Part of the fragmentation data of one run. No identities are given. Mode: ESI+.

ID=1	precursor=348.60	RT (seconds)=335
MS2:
329.0919 / 100 | 113.1048 / 20 |
171.0562 / 18 | 330.0960 / 18 |
271.0887 / 16 | 171.0525 / 14 |
171.0598 / 13 | 271.0841 / 13 |
330.1011 / 10 | 271.0795 / 10 |
112.1007 / 9 | 182.0401 / 9 |
327.0753 / 9 | 213.0280 / 8

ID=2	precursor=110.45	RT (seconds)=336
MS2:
56.9412 / 100 | 72.9360 / 100 |
58.0644 / 95 | 55.9340 / 88 |
59.0711 / 25 | 59.0732 / 23 |
57.9329 / 18 | 81.9358 / 17 |
57.9350 / 16 | 97.9656 / 11 |
71.9276 / 9 | 59.9287 / 8 |
60.9843 / 6 | 54.9462 / 6

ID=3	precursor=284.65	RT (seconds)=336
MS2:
132.0635 / 100 | 160.0590 / 58 |
114.0537 / 21 | 86.0593 / 11 |
88.0371 / 9 | 74.0589 / 7 |
102.0524 / 5 | 60.0429 / 4 |
56.0485 / 4 | 133.0673 / 4 |
133.0706 / 4 | 161.0641 / 3

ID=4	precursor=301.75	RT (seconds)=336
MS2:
132.0635 / 100 | 160.0590 / 65 |
174.0756 / 59 | 146.0804 / 36 |
114.0537 / 34 | 86.0580 / 25 |
128.0689 / 13 | 102.0538 / 13 |
88.0371 / 11 | 74.0601 / 10 |
59.0484 / 7 | 56.0485 / 7 |
133.0657 / 6 | 161.0623 / 4

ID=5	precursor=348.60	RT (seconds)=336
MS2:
329.0927 / 100 | 329.1003 / 82 |
330.0995 / 17 | 113.1051 / 16 |
171.0585 / 14 | 171.0548 / 12 |
329.1131 / 12 | 330.0918 / 12 |
271.0871 / 11 | 196.0559 / 10 |
271.0917 / 10 | 327.0686 / 10 |
330.1046 / 10 | 171.0493 / 9

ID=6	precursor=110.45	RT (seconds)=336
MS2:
56.9412 / 100 | 72.9360 / 93 |
58.0644 / 86 | 55.9340 / 73 |
59.0721 / 27 | 81.9358 / 16 |
57.9329 / 16 | 60.9854 / 9 |
97.9670 / 9 | 71.9276 / 7 |
80.0482 / 7 | 59.9287 / 6 |
71.9299 / 5 | 70.9403 / 5

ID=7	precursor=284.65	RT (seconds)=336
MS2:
132.0635 / 100 | 160.0590 / 59 |
114.0552 / 15 | 114.0522 / 14 |
86.0593 / 12 | 74.0589 / 8 |
88.0371 / 8 | 56.0475 / 4 |
60.0418 / 4 | 102.0509 / 4 |
102.0538 / 4 | 133.0690 / 3 |
161.0605 / 3 | 133.0641 / 3

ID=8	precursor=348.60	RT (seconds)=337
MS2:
329.0978 / 100 | 329.0927 / 90 |
329.1080 / 23 | 113.1051 / 19 |
330.0944 / 17 | 171.0548 / 16 |
271.0917 / 16 | 171.0585 / 16 |
329.1131 / 13 | 327.0711 / 13 |
271.0848 / 12 | 196.0579 / 11 |
112.0995 / 11 | 112.0936 / 11

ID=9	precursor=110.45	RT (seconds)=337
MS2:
72.9359 / 100 | 58.0643 / 79 |
56.9412 / 74 | 55.9329 / 63 |
59.0721 / 23 | 57.9349 / 14 |
81.9357 / 10 | 80.0469 / 7 |
97.9683 / 7 | 60.9853 / 7 |
70.9391 / 5 | 70.9415 / 5 |
59.9287 / 5 | 71.9275 / 4

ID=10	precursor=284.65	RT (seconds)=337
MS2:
132.0634 / 100 | 160.0589 / 60 |
114.0536 / 19 | 86.0592 / 12 |
102.0537 / 7 | 74.0588 / 7 |
88.0396 / 6 | 60.0429 / 4 |
133.0672 / 4 | 56.0495 / 4 |
56.0474 / 4 | 161.0604 / 3

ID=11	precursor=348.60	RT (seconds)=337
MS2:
329.0924 / 100 | 330.0992 / 18 |
171.0565 / 15 | 329.0797 / 14 |
113.1080 / 13 | 113.1035 / 11 |
330.1043 / 11 | 271.0846 / 10 |
112.0994 / 9 | 196.0577 / 8 |
330.1094 / 8 | 271.0915 / 8 |
330.0890 / 7 | 141.1009 / 7

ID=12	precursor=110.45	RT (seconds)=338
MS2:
56.9412 / 100 | 72.9371 / 95 |
58.0643 / 88 | 55.9329 / 78 |
59.0721 / 30 | 57.9328 / 14 |
81.9370 / 13 | 97.9683 / 10 |
80.0494 / 8 | 60.9864 / 7 |
71.9275 / 7 | 59.9287 / 6 |
55.0534 / 5 | 80.0456 / 4

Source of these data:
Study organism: Water
Preparation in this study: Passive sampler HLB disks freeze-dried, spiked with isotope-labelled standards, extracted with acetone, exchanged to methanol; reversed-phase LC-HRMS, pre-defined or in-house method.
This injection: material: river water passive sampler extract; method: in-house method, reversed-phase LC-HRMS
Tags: Network
Accession: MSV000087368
